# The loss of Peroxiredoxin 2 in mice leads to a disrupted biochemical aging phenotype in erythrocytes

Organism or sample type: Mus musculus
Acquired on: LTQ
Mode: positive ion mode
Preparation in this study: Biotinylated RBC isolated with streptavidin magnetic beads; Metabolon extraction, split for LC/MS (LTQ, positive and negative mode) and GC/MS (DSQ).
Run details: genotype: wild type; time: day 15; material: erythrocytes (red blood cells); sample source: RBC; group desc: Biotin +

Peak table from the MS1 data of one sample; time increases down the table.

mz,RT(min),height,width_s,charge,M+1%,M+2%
452.9,2.63,2.7e4,3,-,-,-
319.1,2.63,2.6e4,3,-,-,-
433.1,2.63,2.5e4,2,1,33,-
594.9,2.63,2.4e4,3,1,44,21
609.0,2.63,2.2e4,2,1,60,-
616.9,2.63,1.7e4,2,-,-,-
628.2,2.63,1.1e4,3,-,-,-
281.0,2.63,1.0e4,7,-,-,-
384.4,2.63,5.1e4,2,-,-,-
453.5,2.63,4.6e4,2,1,29,-
223.1,2.63,3.7e4,9,-,-,-
302.0,2.63,3.7e4,2,-,-,-
316.0,2.63,3.7e4,3,1,31,-
431.1,2.63,3.5e4,2,-,-,-
300.9,2.63,2.8e4,4,-,-,-
641.5,2.63,2.3e4,2,1,46,-
416.9,2.63,2.2e4,2,-,-,-
432.3,2.63,1.9e4,4,-,-,-
318.2,2.63,1.9e4,1,-,-,-
286.1,2.63,1.7e4,5,-,-,-
610.9,2.63,1.2e4,3,1,45,-
382.5,2.63,1.2e4,3,-,-,-
594.0,2.63,1.2e4,3,-,-,-
615.4,2.63,1.1e4,3,-,-,-
411.6,2.64,4.5e4,7,-,-,-
329.7,2.64,1.8e4,4,-,-,-
320.0,2.64,1.1e4,3,-,-,-
250.1,2.64,1.1e4,2,-,-,-
452.0,2.64,1.0e4,3,-,-,-
456.1,2.65,6.7e4,3,-,-,-
479.2,2.65,2.6e4,2,1,33,-
255.2,2.65,1.3e4,27,-,-,-
134.2,2.65,1.2e4,8,-,-,-
315.1,2.65,1.1e4,4,-,-,-
332.9,2.65,1.1e4,2,-,-,-
280.1,2.65,1.0e4,3,-,-,-
310.9,2.65,1.0e4,2,-,-,-
179.1,2.65,2.0e4,6,-,-,-
140.1,2.65,1.9e4,2,-,-,-
213.0,2.65,1.8e4,7,-,-,-
287.0,2.65,1.1e4,4,-,-,-
167.0,2.66,5.5e4,73,-,-,-
162.1,2.66,2.4e4,6,-,-,-
105.1,2.66,1.8e4,20,-,-,-
268.1,2.67,4.7e4,2,-,-,-
121.1,2.67,3.3e4,5,-,-,-
190.1,2.67,2.1e4,6,-,-,-
273.2,2.67,1.5e4,3,-,-,-
441.7,2.67,1.2e4,3,-,-,-
239.1,2.67,1.1e4,5,-,-,-
411.2,2.67,3.8e4,4,-,-,-
163.1,2.67,2.3e4,6,-,-,-
409.9,2.67,1.7e4,2,-,-,-
344.1,2.68,7.5e4,2,1,19,-
191.1,2.68,3.6e4,5,-,-,-
404.3,2.68,2.1e4,2,1,37,18
101.2,2.68,1.3e4,5,-,-,-
295.1,2.68,1.3e4,4,-,-,-
349.2,2.68,1.1e4,2,-,-,-
403.2,2.69,2.7e4,2,-,-,-
237.1,2.69,1.1e4,4,-,-,-
129.2,2.69,3.4e4,6,-,-,-
258.1,2.69,2.1e4,2,-,-,-
363.3,2.69,2.1e4,2,-,-,-
229.1,2.69,1.4e4,5,-,-,-
341.2,2.69,1.2e4,2,-,-,-
372.2,2.71,1.7e4,2,-,-,-
189.1,2.71,1.5e4,6,-,-,-
487.2,2.71,1.1e4,2,-,-,-
410.8,2.71,4.5e4,4,-,-,-
210.0,2.71,3.4e4,7,-,-,-
143.2,2.71,2.7e4,7,-,-,-
176.1,2.71,2.6e4,6,-,-,-
160.1,2.71,1.5e4,7,-,-,-
299.1,2.71,1.3e4,3,-,-,-
249.1,2.71,1.0e4,6,-,-,-
149.1,2.72,4.6e4,6,-,-,-
209.2,2.72,4.5e4,2,-,-,-
329.9,2.73,2.9e4,15,-,-,-
259.8,2.73,4.8e4,3,-,-,-
385.7,2.73,2.3e4,3,-,-,-
285.3,2.73,2.2e4,3,-,-,-
370.3,2.73,1.5e4,4,-,-,-
314.1,2.73,1.2e4,5,-,-,-
386.9,2.73,1.2e4,4,-,-,-
285.9,2.73,1.1e4,4,-,-,-
311.2,2.73,1.0e4,7,-,-,-
348.1,2.73,1.0e4,4,-,-,-
367.6,2.74,5.0e4,3,-,-,-
305.9,2.74,4.7e4,2,-,-,-
232.1,2.74,4.3e4,2,-,-,-
415.6,2.74,3.6e4,2,-,-,-
381.0,2.74,3.3e4,3,-,-,-
339.9,2.74,2.9e4,2,-,-,-
307.9,2.74,2.6e4,2,-,-,-
156.2,2.74,2.2e4,4,-,-,-
307.1,2.74,2.1e4,2,-,-,-
346.8,2.74,1.8e4,2,-,-,-
590.8,2.74,1.7e4,3,-,-,-
849.8,2.74,1.6e4,2,-,-,-
530.1,2.74,1.5e4,3,-,-,-
262.0,2.74,1.4e4,7,-,-,-
638.0,2.74,1.3e4,2,-,-,-
305.3,2.74,1.2e4,4,-,-,-
362.4,2.74,1.2e4,2,-,-,-
465.1,2.74,1.1e4,2,-,-,-
620.0,2.74,1.0e4,2,-,-,-
222.1,2.75,5.2e4,3,-,-,-
367.9,2.75,4.1e4,2,-,-,-
330.9,2.75,4.0e4,2,1,34,-
366.1,2.75,3.5e4,2,-,-,-
511.9,2.75,2.9e4,2,-,-,-
487.4,2.75,2.5e4,2,1,32,-
301.1,2.75,2.3e4,3,-,-,-
233.2,2.75,2.2e4,3,-,-,-
351.0,2.75,2.0e4,3,-,-,-
379.8,2.75,2.0e4,2,-,-,-
333.9,2.75,1.8e4,2,-,-,-
154.1,2.75,1.7e4,16,-,-,-
456.1,2.75,1.6e4,2,-,-,-
484.1,2.75,1.5e4,2,-,-,-
254.1,2.75,1.5e4,4,-,-,-
312.0,2.75,1.4e4,3,-,-,-
310.1,2.75,1.3e4,3,-,-,-
483.5,2.75,1.2e4,3,-,-,-
253.2,2.75,1.1e4,3,-,-,-
413.3,2.75,1.0e4,4,-,-,-
444.1,2.75,1.0e4,3,-,-,-
369.9,2.75,2.3e4,3,-,-,-
370.8,2.75,1.8e4,2,-,-,-
333.0,2.75,1.3e4,3,-,-,-
309.1,2.75,1.0e4,6,-,-,-
345.1,2.76,1.1e4,4,-,-,-
418.4,2.78,1.1e4,2,-,-,-
328.1,2.78,1.3e4,3,-,-,-
274.1,2.78,1.1e4,3,-,-,-
272.1,2.79,1.9e4,5,-,-,-
430.2,2.79,5.5e4,2,1,31,5
411.1,2.79,4.3e4,11,-,-,-
258.1,2.79,1.1e4,8,-,-,-
114.2,2.80,5.5e4,48,-,-,-
188.1,2.80,3.4e4,11,-,-,-
252.1,2.80,2.0e4,2,-,-,-
459.0,2.80,1.4e4,2,-,-,-
138.2,2.80,1.3e4,12,-,-,-
225.2,2.80,1.2e4,11,-,-,-
257.1,2.81,1.7e4,3,-,-,-
270.1,2.82,2.3e4,2,-,-,-
560.2,2.82,1.8e4,2,-,-,-
235.1,2.82,1.4e4,11,-,-,-
318.0,2.82,1.2e4,5,-,-,-
340.2,2.82,5.3e4,2,1,32,19
339.2,2.82,2.3e4,3,-,-,-
318.2,2.82,1.0e4,3,-,-,-
500.1,2.83,1.9e4,3,1,34,-
412.8,2.84,1.7e4,4,-,-,-
393.1,2.84,1.3e4,2,-,-,-
241.1,2.85,1.2e4,11,-,-,-
810.9,2.86,1.3e4,9,-,-,-
407.4,2.86,1.3e4,4,-,-,-
416.2,2.87,1.6e4,2,-,-,-
212.1,2.87,2.6e4,11,-,-,-
162.1,2.87,2.1e4,12,-,-,-
408.6,2.87,1.5e4,7,-,-,-
226.2,2.88,1.1e4,24,-,-,-
210.0,2.89,3.5e4,11,-,-,-
239.1,2.89,1.7e4,11,-,-,-
804.9,2.89,9.9e3,4,-,-,-
412.0,2.89,4.4e4,9,-,-,-
228.1,2.89,1.4e4,9,-,-,-
453.9,2.89,1.1e4,5,-,-,-
121.1,2.90,3.3e4,11,-,-,-
410.1,2.91,2.4e4,11,-,-,-
297.2,2.91,1.2e4,4,-,-,-
221.0,2.91,1.0e4,8,-,-,-
411.7,2.92,4.9e4,15,-,-,-
364.9,2.92,4.7e4,2,1,23,-
347.2,2.92,2.8e4,2,-,-,-
348.2,2.92,1.6e4,2,-,-,-
149.1,2.93,6.2e4,48,-,-,-
415.3,2.93,1.7e4,1,-,-,-
364.3,2.93,1.5e4,1,-,-,-
122.3,2.93,1.4e4,6,-,-,-
238.2,2.93,1.1e4,11,-,-,-
255.2,2.94,1.4e4,12,-,-,-
303.7,2.94,3.4e4,2,-,-,-
409.8,2.94,2.3e4,4,-,-,-
806.7,2.94,1.1e4,3,-,-,-
376.5,2.94,1.1e4,2,-,-,-
486.9,2.95,6.2e4,2,-,-,-
486.0,2.95,4.5e4,2,-,-,-
413.6,2.95,1.5e4,4,-,-,-
635.7,2.95,1.4e4,2,-,-,-
372.2,2.95,1.3e4,2,-,-,-
389.3,2.95,1.3e4,4,-,-,-
341.9,2.95,1.2e4,2,1,37,-
424.3,2.95,1.1e4,3,-,-,-
490.7,2.96,9.1e4,2,-,-,-
638.8,2.96,6.7e4,3,-,-,-
425.9,2.96,3.6e4,2,-,-,-
